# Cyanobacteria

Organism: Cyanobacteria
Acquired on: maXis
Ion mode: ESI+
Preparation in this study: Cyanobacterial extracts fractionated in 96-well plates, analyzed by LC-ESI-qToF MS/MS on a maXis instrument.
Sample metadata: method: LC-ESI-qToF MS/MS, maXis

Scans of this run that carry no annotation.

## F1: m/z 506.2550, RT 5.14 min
ProductMz = 109.107, 131.041, 131.089, 154.906, 188.971, 189.135, 207.181, 216.043, 226.026, 243.100, 257.973, 274.165, 302.136, 315.166, 374.088, 408.231, 409.190, 410.231, 417.133, 421.214, 462.233, 464.242, 465.190, 465.226, 477.171, 478.190, 484.194, 485.199, 485.289, 486.193, 488.217, 494.192, 496.165, 503.207, 504.175, 504.316
norm. int. = 49, 32, 33, 31, 30, 37, 31, 36, 29, 34, 30, 32, 41, 30, 34, 72, 29, 45, 28, 28, 70, 36, 30, 30, 29, 33, 100, 45, 28, 87, 43, 36, 30, 29, 62, 46

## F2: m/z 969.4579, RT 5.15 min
ProductMz = 448.702, 461.195, 462.188, 462.237, 463.243, 464.236, 465.238, 466.281, 478.200, 480.203, 481.202, 524.206, 526.207, 527.210, 527.344, 530.228, 531.224, 532.223, 533.232, 534.241, 925.466
norm. int. = 2, 4, 7, 100, 23, 32, 7, 3, 4, 5, 2, 5, 6, 2, 2, 15, 4, 5, 2, 3, 3

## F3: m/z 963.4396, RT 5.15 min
ProductMz = 202.067, 312.185, 411.314, 428.166, 454.100, 460.194, 461.194, 462.189, 462.237, 463.198, 463.241, 464.236, 465.237, 478.202, 479.207, 480.203, 501.205, 519.282, 519.783, 520.198, 521.208, 521.220, 522.193, 524.208, 525.213, 526.208, 526.331, 527.221, 527.260, 528.203, 529.280, 697.808, 917.450, 918.445, 919.447, 921.468
norm. int. = 5, 7, 7, 6, 5, 73, 20, 32, 100, 8, 22, 19, 6, 52, 14, 16, 5, 9, 21, 6, 6, 6, 7, 89, 19, 37, 5, 11, 9, 6, 6, 5, 8, 10, 11, 7

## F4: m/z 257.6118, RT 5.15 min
ProductMz = 105.072, 135.101, 147.112, 192.115, 200.982, 206.088, 209.761, 224.099, 240.109, 242.108, 244.106, 245.068, 249.113, 249.247, 250.114, 251.117
norm. int. = 13, 13, 13, 13, 13, 18, 16, 25, 21, 15, 13, 14, 100, 13, 15, 13

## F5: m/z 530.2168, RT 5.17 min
ProductMz = 105.067, 149.065, 176.033, 189.173, 238.995, 260.019, 264.158, 266.118, 268.065, 314.146, 327.092, 396.254, 423.173, 433.202, 440.262, 442.269, 448.078, 459.227, 462.173, 462.240, 463.195, 463.243, 464.178, 464.233, 465.195, 465.239, 466.298, 482.191, 482.260, 483.196, 484.192, 484.290, 486.195, 495.289, 514.666, 515.289
norm. int. = 4, 4, 4, 3, 3, 4, 3, 4, 3, 5, 3, 3, 3, 3, 4, 3, 4, 3, 3, 100, 3, 36, 4, 25, 3, 12, 4, 13, 3, 3, 7, 4, 4, 4, 3, 3

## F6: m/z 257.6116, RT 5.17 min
ProductMz = 103.055, 120.081, 121.066, 123.060, 131.047, 156.998, 159.011, 164.038, 180.973, 192.075, 198.985, 201.083, 220.105, 224.097, 233.100, 240.105, 240.171, 242.102, 244.237, 248.757, 249.113, 249.212
norm. int. = 21, 24, 18, 16, 32, 16, 16, 23, 37, 33, 20, 18, 23, 31, 19, 68, 19, 17, 16, 15, 100, 17

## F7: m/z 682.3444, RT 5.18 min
ProductMz = 95.090, 166.094, 184.048, 186.046, 231.085, 329.183, 354.240, 390.215, 404.278, 408.227, 409.233, 410.221, 423.512, 434.707, 443.214, 444.224, 446.181, 449.182, 450.237, 450.731, 459.230, 459.733, 460.230, 460.731, 461.232, 461.728, 462.186, 462.225, 465.186, 466.178, 494.171, 678.855, 679.360, 679.854, 680.301, 680.347
norm. int. = 4, 6, 7, 5, 4, 4, 4, 7, 4, 11, 9, 7, 4, 4, 11, 8, 5, 4, 7, 4, 65, 60, 100, 58, 36, 16, 6, 11, 5, 4, 8, 6, 7, 5, 5, 13

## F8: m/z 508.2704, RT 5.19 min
ProductMz = 169.045, 214.076, 226.882, 232.988, 239.139, 245.192, 247.012, 256.970, 297.056, 370.138, 380.138, 399.233, 415.751, 423.143, 425.184, 426.753, 429.156, 429.766, 436.254, 437.262, 438.257, 439.026, 439.247, 454.771, 462.231, 474.310, 485.840, 487.671, 489.043, 492.300, 494.171, 505.360, 505.785, 506.265, 506.353, 508.275
norm. int. = 7, 6, 9, 8, 7, 8, 9, 7, 8, 6, 8, 7, 8, 9, 8, 8, 8, 9, 9, 12, 8, 8, 6, 7, 14, 6, 6, 8, 8, 8, 8, 7, 7, 57, 7, 100

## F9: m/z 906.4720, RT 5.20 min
ProductMz = 462.239, 463.243, 464.236, 465.240, 466.257, 467.269
norm. int. = 100, 52, 94, 27, 7, 4

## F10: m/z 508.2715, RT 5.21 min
ProductMz = 121.062, 145.065, 164.104, 189.997, 194.014, 195.169, 219.157, 232.096, 263.120, 308.186, 351.059, 362.207, 374.964, 381.217, 411.143, 426.251, 428.653, 436.257, 441.259, 447.277, 447.433, 455.257, 464.227, 465.228, 466.241, 472.323, 472.547, 480.230, 488.778, 489.812, 490.272, 491.272, 492.264, 503.214, 505.350, 506.264
norm. int. = 14, 12, 15, 12, 14, 13, 17, 21, 18, 19, 15, 12, 12, 14, 12, 14, 13, 23, 17, 13, 13, 13, 16, 12, 13, 15, 15, 16, 14, 14, 18, 14, 16, 15, 13, 100

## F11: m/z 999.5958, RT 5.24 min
ProductMz = 120.088, 164.107, 171.115, 181.138, 182.122, 192.106, 220.093, 227.144, 235.142, 259.900, 263.141, 267.170, 281.182, 282.185, 285.184, 310.214, 316.227, 339.278, 356.220, 359.219, 363.196, 370.231, 371.239, 418.234, 419.233, 441.920, 451.306, 464.223, 469.293, 497.337, 554.352, 592.363, 593.374, 594.410, 677.439, 724.205
norm. int. = 24, 37, 25, 22, 24, 24, 34, 27, 60, 27, 33, 49, 100, 37, 22, 41, 22, 27, 32, 23, 26, 84, 33, 56, 30, 23, 34, 22, 28, 33, 28, 42, 29, 22, 30, 23

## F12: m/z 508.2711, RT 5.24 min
ProductMz = 123.087, 148.001, 164.107, 183.098, 232.980, 270.933, 288.919, 299.196, 344.253, 350.013, 375.070, 389.215, 394.232, 398.256, 400.291, 406.229, 415.748, 428.310, 429.313, 436.260, 437.261, 437.307, 437.427, 438.263, 444.358, 454.757, 467.260, 468.771, 472.307, 473.306, 474.189, 490.273, 491.276, 492.274, 497.820, 502.819
norm. int. = 27, 22, 26, 28, 37, 27, 25, 22, 27, 27, 25, 31, 22, 24, 41, 40, 56, 29, 24, 100, 24, 25, 30, 25, 24, 24, 24, 26, 25, 24, 30, 42, 36, 39, 25, 27

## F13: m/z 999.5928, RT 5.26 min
ProductMz = 143.117, 164.106, 217.157, 220.102, 235.147, 263.138, 264.134, 268.171, 274.138, 277.145, 281.186, 282.182, 298.214, 304.975, 305.183, 333.185, 334.188, 351.186, 370.233, 385.288, 402.272, 418.236, 462.232, 465.238, 469.304, 549.335, 555.363, 583.382, 592.371, 633.840, 702.408, 731.140, 805.697, 887.570, 928.048, 982.600
norm. int. = 17, 46, 17, 18, 33, 100, 17, 24, 23, 20, 99, 24, 57, 18, 17, 25, 39, 16, 45, 16, 18, 34, 18, 16, 22, 23, 17, 21, 22, 21, 21, 19, 18, 17, 19, 23

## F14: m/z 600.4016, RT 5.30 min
ProductMz = 91.061, 121.102, 133.099, 135.117, 144.104, 163.112, 165.161, 177.120, 183.179, 197.190, 207.213, 219.210, 220.213, 233.226, 237.217, 240.165, 247.245, 255.174, 293.246, 294.251, 308.222, 362.317, 418.336, 422.338, 423.324, 436.341, 437.174, 437.345, 437.401, 440.320, 454.370, 455.344, 462.236, 468.255, 582.401, 583.403
norm. int. = 9, 9, 8, 11, 9, 11, 8, 9, 10, 9, 10, 11, 8, 8, 8, 8, 14, 9, 11, 8, 10, 10, 9, 9, 9, 100, 8, 39, 14, 8, 9, 9, 10, 9, 34, 17

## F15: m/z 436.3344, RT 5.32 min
ProductMz = 109.097, 121.066, 123.111, 130.066, 139.032, 141.020, 143.145, 148.069, 148.093, 149.061, 149.090, 149.131, 174.148, 182.039, 184.056, 185.038, 185.063, 202.062, 207.173, 224.130, 247.206, 250.098, 259.124, 341.419, 353.158, 369.140, 369.878, 371.970, 387.140, 396.257, 407.360, 408.115, 408.231, 408.312, 420.344, 434.317
norm. int. = 6, 6, 5, 7, 7, 7, 4, 5, 8, 7, 6, 5, 5, 6, 10, 22, 5, 17, 9, 5, 5, 5, 6, 5, 6, 5, 5, 7, 5, 5, 5, 5, 100, 5, 5, 5

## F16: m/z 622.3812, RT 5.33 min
ProductMz = 133.083, 166.086, 204.102, 214.991, 220.934, 237.149, 275.233, 277.225, 278.893, 287.191, 288.916, 295.128, 309.198, 354.846, 368.188, 402.763, 403.746, 423.275, 446.247, 460.331, 462.323, 476.333, 477.339, 519.284, 519.792, 542.961, 554.688, 555.124, 562.787, 566.636, 574.310, 578.969, 582.987, 619.366, 620.440, 622.390
norm. int. = 5, 11, 4, 6, 5, 6, 5, 6, 5, 5, 5, 5, 6, 4, 5, 4, 5, 14, 5, 6, 5, 25, 11, 6, 6, 5, 6, 5, 4, 5, 5, 4, 6, 6, 7, 100

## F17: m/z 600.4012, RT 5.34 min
ProductMz = 97.128, 97.853, 99.083, 127.110, 129.987, 136.095, 137.095, 141.124, 144.101, 155.106, 161.126, 167.113, 181.159, 183.177, 184.173, 206.200, 240.155, 247.243, 257.227, 258.234, 327.102, 418.333, 419.333, 422.325, 436.341, 437.346, 438.348, 454.364, 464.230, 493.138, 505.230, 540.076, 580.866, 582.401, 583.417, 584.402
norm. int. = 6, 7, 6, 14, 6, 7, 6, 6, 12, 10, 6, 7, 7, 7, 7, 7, 6, 10, 8, 7, 7, 7, 10, 14, 100, 24, 10, 6, 8, 7, 7, 6, 7, 20, 21, 6

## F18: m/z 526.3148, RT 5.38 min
ProductMz = 105.895, 125.013, 133.099, 147.117, 148.076, 167.064, 180.063, 189.129, 208.130, 212.116, 259.942, 263.150, 271.074, 316.068, 330.943, 337.041, 338.218, 347.962, 350.263, 356.219, 359.811, 362.179, 368.204, 393.198, 397.300, 447.438, 451.297, 459.082, 462.195, 478.265, 509.502, 522.794, 523.278, 523.756, 524.195, 524.274
norm. int. = 25, 25, 25, 43, 27, 26, 28, 30, 26, 24, 26, 26, 24, 24, 24, 24, 28, 24, 34, 26, 23, 24, 28, 23, 26, 28, 26, 24, 27, 29, 26, 41, 100, 38, 27, 97

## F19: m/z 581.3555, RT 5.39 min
ProductMz = 104.857, 111.044, 156.988, 170.094, 222.145, 227.140, 244.122, 249.146, 263.198, 282.905, 307.956, 369.171, 397.256, 402.863, 420.255, 422.273, 436.342, 468.225, 473.280, 488.889, 494.183, 538.258, 561.250, 577.410, 578.291, 578.405, 579.407
norm. int. = 83, 71, 87, 87, 100, 87, 77, 75, 71, 98, 98, 90, 87, 67, 71, 81, 67, 98, 75, 69, 73, 73, 87, 67, 65, 71, 50

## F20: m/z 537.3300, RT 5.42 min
ProductMz = 107.011, 155.069, 157.103, 169.084, 185.134, 186.080, 242.114, 276.860, 279.185, 282.108, 295.162, 301.174, 344.160, 412.961, 429.313, 441.155, 450.794, 455.325, 463.277, 465.237, 473.231, 477.248, 495.528, 512.240, 512.785, 520.323
norm. int. = 43, 49, 46, 41, 46, 41, 46, 37, 75, 36, 40, 37, 36, 38, 45, 37, 46, 41, 68, 64, 38, 52, 40, 38, 100, 43

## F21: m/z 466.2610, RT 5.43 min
ProductMz = 126.091, 187.145, 209.116, 330.935, 332.936, 360.879, 365.156, 369.185, 376.716, 383.029, 406.172, 453.306, 463.243, 464.234, 464.331
norm. int. = 25, 25, 24, 18, 27, 22, 27, 24, 24, 27, 24, 26, 32, 100, 27

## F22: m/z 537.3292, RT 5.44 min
ProductMz = 135.119, 143.114, 158.963, 174.056, 186.085, 188.093, 244.124, 271.054, 271.168, 279.192, 295.155, 319.678, 332.181, 388.818, 458.161, 489.905, 505.695, 535.259, 535.370
norm. int. = 39, 32, 32, 34, 39, 36, 36, 37, 44, 100, 34, 35, 35, 33, 31, 41, 44, 32, 36

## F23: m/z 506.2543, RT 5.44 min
ProductMz = 90.099, 140.961, 147.091, 147.115, 147.138, 161.132, 164.069, 171.118, 173.125, 189.125, 203.177, 204.185, 217.192, 218.195, 226.948, 231.161, 232.174, 239.918, 246.209, 260.161, 288.231, 289.224, 289.251, 301.176, 316.228, 317.228, 331.206, 379.355, 429.311, 430.313, 431.315, 432.331, 444.156, 447.753, 464.880, 504.339
norm. int. = 5, 6, 5, 8, 5, 6, 5, 5, 5, 17, 10, 5, 11, 6, 5, 6, 8, 6, 5, 6, 16, 6, 12, 11, 33, 14, 6, 5, 100, 32, 11, 5, 5, 6, 5, 24

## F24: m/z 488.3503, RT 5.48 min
ProductMz = 121.062, 133.086, 147.078, 165.011, 167.005, 175.074, 177.117, 178.120, 192.104, 204.902, 221.138, 233.187, 233.922, 239.143, 252.136, 253.154, 270.963, 277.216, 321.242, 351.116, 359.206, 360.206, 373.172, 373.273, 376.864, 381.094, 390.194, 390.846, 436.247, 446.874, 454.260, 471.332, 471.442, 472.335, 486.274, 488.357
norm. int. = 9, 11, 5, 5, 9, 6, 13, 6, 5, 6, 10, 22, 5, 5, 5, 6, 5, 13, 13, 5, 39, 8, 6, 7, 5, 5, 5, 5, 5, 5, 8, 100, 6, 23, 8, 82

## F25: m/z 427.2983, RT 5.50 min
ProductMz = 91.050, 95.979, 109.065, 119.049, 119.083, 121.066, 122.069, 133.086, 134.093, 135.080, 136.085, 149.099, 150.069, 152.107, 163.150, 165.089, 166.094, 177.106, 188.960, 209.116, 221.147, 227.125, 233.191, 242.105, 277.215, 309.288, 315.181, 315.225, 316.184, 345.095, 359.280, 375.679, 383.288, 386.101, 387.322, 390.303
norm. int. = 5, 6, 7, 6, 5, 22, 6, 12, 13, 9, 7, 6, 5, 9, 6, 17, 5, 6, 5, 22, 7, 6, 9, 6, 19, 5, 100, 5, 22, 5, 5, 5, 5, 5, 5, 8

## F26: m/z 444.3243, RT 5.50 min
ProductMz = 118.092, 119.083, 121.063, 130.098, 133.086, 135.117, 145.078, 149.059, 165.092, 177.131, 178.154, 186.050, 187.028, 190.135, 205.099, 209.120, 209.972, 233.190, 253.148, 271.150, 277.213, 297.169, 315.180, 316.181, 317.197, 321.239, 354.843, 356.964, 374.100, 375.668, 392.248, 411.265, 427.305, 427.361, 428.308, 429.314
norm. int. = 5, 9, 15, 6, 5, 6, 5, 6, 9, 5, 6, 8, 5, 5, 5, 11, 6, 6, 6, 9, 8, 5, 100, 37, 12, 5, 5, 5, 7, 5, 5, 7, 89, 5, 37, 14

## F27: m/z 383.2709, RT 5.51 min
ProductMz = 121.066, 165.091, 176.152, 177.111, 183.100, 207.182, 209.122, 210.024, 211.144, 222.935, 227.113, 232.133, 233.196, 234.196, 238.992, 250.943, 253.154, 263.130, 271.155, 272.156, 273.152, 299.124, 300.133, 306.205, 313.173, 313.213, 317.218, 331.178, 335.246, 360.257
norm. int. = 21, 22, 9, 10, 8, 9, 11, 9, 8, 9, 10, 9, 8, 9, 11, 8, 9, 8, 100, 16, 11, 7, 11, 10, 5, 9, 8, 10, 9, 10

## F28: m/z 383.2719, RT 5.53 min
ProductMz = 119.054, 121.064, 122.072, 128.061, 133.085, 136.155, 146.059, 147.083, 149.134, 163.010, 165.092, 166.092, 170.154, 177.109, 209.116, 214.036, 217.171, 227.128, 233.200, 247.187, 263.140, 265.109, 271.155, 272.158, 272.184, 277.216, 278.225, 286.244, 289.170, 312.189, 316.018, 325.234, 331.254, 365.153, 381.331, 383.273
norm. int. = 8, 19, 6, 5, 13, 6, 6, 10, 6, 5, 15, 6, 9, 6, 21, 7, 6, 6, 13, 8, 7, 6, 100, 15, 8, 23, 8, 7, 6, 6, 6, 6, 6, 7, 7, 18

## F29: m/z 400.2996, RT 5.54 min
ProductMz = 113.134, 121.067, 131.961, 132.986, 133.102, 139.078, 159.119, 163.051, 165.093, 183.104, 190.176, 227.143, 233.132, 241.066, 271.155, 271.330, 272.156, 276.953, 277.006, 299.269, 322.124, 323.887, 359.155, 359.227, 360.979, 363.250, 382.264, 383.155, 383.276, 384.278, 385.286, 385.316, 386.255, 393.257, 394.268, 400.302
norm. int. = 6, 16, 5, 5, 8, 5, 5, 5, 5, 5, 5, 7, 5, 5, 100, 5, 19, 5, 5, 6, 5, 5, 9, 5, 5, 6, 6, 8, 21, 6, 5, 5, 6, 6, 8, 14

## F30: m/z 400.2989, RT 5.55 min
ProductMz = 59.933, 118.075, 119.050, 121.062, 122.067, 126.038, 131.958, 133.086, 144.077, 147.080, 148.091, 150.068, 171.118, 173.084, 183.115, 187.124, 217.200, 219.104, 226.757, 227.137, 233.220, 263.938, 270.828, 271.154, 272.158, 273.159, 277.181, 283.079, 335.891, 370.250, 383.278, 384.280, 385.288, 386.254, 394.244, 395.771
norm. int. = 4, 4, 5, 5, 3, 4, 3, 14, 4, 4, 6, 4, 3, 4, 3, 4, 4, 4, 4, 5, 3, 3, 4, 100, 20, 12, 3, 4, 4, 4, 40, 11, 4, 4, 3, 4

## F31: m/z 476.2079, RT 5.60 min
ProductMz = 123.867, 140.070, 163.110, 181.085, 246.069, 259.945, 262.147, 269.151, 294.876, 316.184, 325.235, 344.877, 346.242, 346.979, 351.120, 357.987, 373.857, 394.094, 395.106, 405.219, 407.244, 424.229, 424.285, 434.011, 444.472, 450.250, 451.149, 460.175, 473.284, 474.228
norm. int. = 74, 79, 91, 81, 83, 75, 70, 81, 74, 68, 72, 70, 70, 74, 75, 72, 72, 85, 89, 77, 68, 89, 68, 92, 100, 74, 83, 87, 75, 77

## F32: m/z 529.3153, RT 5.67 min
ProductMz = 181.023, 186.074, 194.103, 214.913, 260.940, 275.135, 292.962, 294.155, 299.138, 306.241, 330.994, 349.255, 386.097, 388.285, 389.296, 390.299, 396.139, 398.082, 398.419, 400.255, 432.134, 432.272, 433.226, 433.273, 434.272, 439.010, 447.101, 463.253, 464.847, 486.407, 491.365, 508.128, 526.250, 526.324, 526.363, 527.257
norm. int. = 4, 6, 5, 6, 4, 4, 5, 5, 4, 4, 4, 5, 5, 9, 5, 5, 5, 4, 8, 8, 5, 100, 5, 23, 10, 5, 5, 5, 5, 6, 5, 5, 4, 7, 5, 5

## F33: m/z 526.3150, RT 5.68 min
ProductMz = 105.073, 105.984, 149.095, 231.058, 254.730, 264.928, 294.189, 312.192, 325.242, 346.260, 348.250, 349.273, 350.870, 374.870, 376.250, 384.156, 388.280, 400.238, 400.857, 408.160, 418.047, 426.100, 426.942, 432.272, 432.415, 433.189, 433.275, 434.278, 451.297, 461.178, 509.255, 523.301, 523.738, 524.255, 524.321, 526.317
norm. int. = 4, 4, 4, 5, 4, 4, 5, 5, 4, 3, 6, 6, 4, 3, 4, 5, 14, 4, 3, 4, 5, 4, 3, 100, 5, 4, 32, 3, 3, 4, 4, 3, 4, 6, 7, 8

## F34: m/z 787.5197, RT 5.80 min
ProductMz = 121.859, 135.007, 167.103, 177.089, 187.151, 222.989, 269.965, 301.248, 317.173, 331.281, 349.200, 366.802, 371.168, 407.334, 409.819, 432.276, 464.000, 474.217, 490.947, 513.386, 514.762, 524.782, 608.440, 608.484, 636.179, 679.525, 704.442, 709.420, 713.735, 715.198, 718.703, 732.030, 749.550, 771.537, 772.618, 785.581
norm. int. = 63, 72, 72, 86, 69, 65, 63, 58, 62, 68, 69, 66, 83, 78, 72, 66, 62, 62, 62, 62, 86, 58, 72, 65, 74, 62, 69, 60, 100, 62, 71, 65, 98, 62, 66, 88

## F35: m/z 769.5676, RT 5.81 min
ProductMz = 95.087, 133.102, 147.119, 151.107, 159.116, 171.115, 177.126, 213.167, 215.185, 228.186, 233.154, 240.925, 261.189, 301.222, 317.214, 318.216, 325.299, 343.258, 347.299, 361.307, 363.331, 433.356, 507.269, 625.499, 643.512, 644.510, 662.518, 697.539, 715.556, 716.549, 733.569, 734.569, 751.572, 752.573, 753.597, 767.423
norm. int. = 12, 18, 20, 12, 12, 15, 12, 13, 13, 14, 12, 12, 19, 19, 17, 12, 13, 16, 14, 25, 13, 12, 12, 22, 19, 17, 13, 15, 36, 17, 49, 27, 100, 55, 20, 18

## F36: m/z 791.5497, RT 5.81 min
ProductMz = 229.149, 244.135, 278.187, 279.153, 285.243, 350.901, 371.158, 372.152, 469.325, 471.033, 473.091, 533.189, 549.773, 565.417, 566.416, 567.302, 642.180, 673.450, 680.817, 710.205, 717.637, 717.898, 741.514, 755.498, 760.785, 762.492, 787.532, 788.545, 789.543
norm. int. = 22, 20, 19, 23, 19, 20, 18, 19, 18, 19, 19, 22, 27, 17, 18, 28, 21, 22, 18, 22, 22, 20, 20, 19, 21, 18, 14, 16, 100

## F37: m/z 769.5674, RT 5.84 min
ProductMz = 135.119, 145.102, 147.117, 160.118, 163.148, 171.117, 173.135, 175.147, 191.138, 199.144, 213.161, 259.208, 319.234, 327.235, 327.302, 361.229, 361.313, 607.482, 625.493, 626.488, 643.509, 661.517, 662.523, 679.524, 697.539, 698.553, 715.553, 716.557, 717.539, 733.560, 734.564, 735.554, 751.573, 752.577, 753.572, 766.524
norm. int. = 8, 8, 7, 7, 19, 10, 9, 14, 7, 8, 9, 11, 7, 7, 9, 7, 7, 8, 15, 8, 11, 15, 13, 15, 17, 11, 31, 15, 9, 42, 24, 8, 100, 36, 14, 8

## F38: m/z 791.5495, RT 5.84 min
ProductMz = 109.099, 226.952, 229.218, 248.936, 285.243, 293.893, 302.174, 316.185, 322.210, 371.166, 420.884, 437.241, 472.827, 495.374, 523.015, 529.336, 529.409, 546.442, 583.437, 628.713, 639.022, 649.025, 653.422, 670.988, 684.435, 708.509, 711.202, 727.322, 733.543, 772.352, 783.662, 787.488, 787.530, 788.421, 788.536, 789.538
norm. int. = 29, 52, 23, 37, 27, 26, 25, 25, 38, 25, 24, 24, 25, 28, 29, 27, 30, 33, 27, 38, 30, 24, 28, 31, 25, 25, 24, 26, 24, 28, 27, 29, 40, 25, 45, 100

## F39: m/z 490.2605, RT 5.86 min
ProductMz = 136.088, 145.063, 171.069, 241.988, 250.048, 281.111, 335.833, 358.869, 365.139, 371.158, 383.156, 384.169, 401.163, 403.890, 405.820, 406.168, 419.176, 419.220, 420.175, 423.254, 425.200, 427.160, 428.716, 437.189, 438.052, 444.208, 444.908, 449.279, 456.241, 471.273, 471.339, 473.267, 486.148, 488.254, 488.356, 488.537
norm. int. = 30, 34, 42, 34, 29, 29, 35, 49, 37, 29, 58, 33, 100, 31, 33, 38, 90, 33, 67, 32, 34, 31, 44, 49, 33, 33, 39, 31, 40, 31, 28, 32, 31, 33, 28, 29

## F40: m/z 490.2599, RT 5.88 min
ProductMz = 110.843, 148.118, 189.135, 192.946, 209.119, 258.897, 288.921, 323.221, 345.139, 350.989, 355.976, 365.150, 366.140, 369.064, 383.157, 384.273, 399.822, 401.164, 406.171, 419.173, 424.174, 426.133, 433.127, 437.199, 442.195, 443.194, 449.186, 451.094, 456.243, 458.362, 460.169, 463.287, 465.162, 467.106, 469.151, 470.287
norm. int. = 17, 19, 20, 17, 20, 24, 25, 19, 18, 17, 17, 34, 17, 21, 43, 22, 17, 36, 30, 55, 50, 18, 19, 17, 100, 26, 20, 17, 18, 18, 20, 20, 21, 20, 19, 18
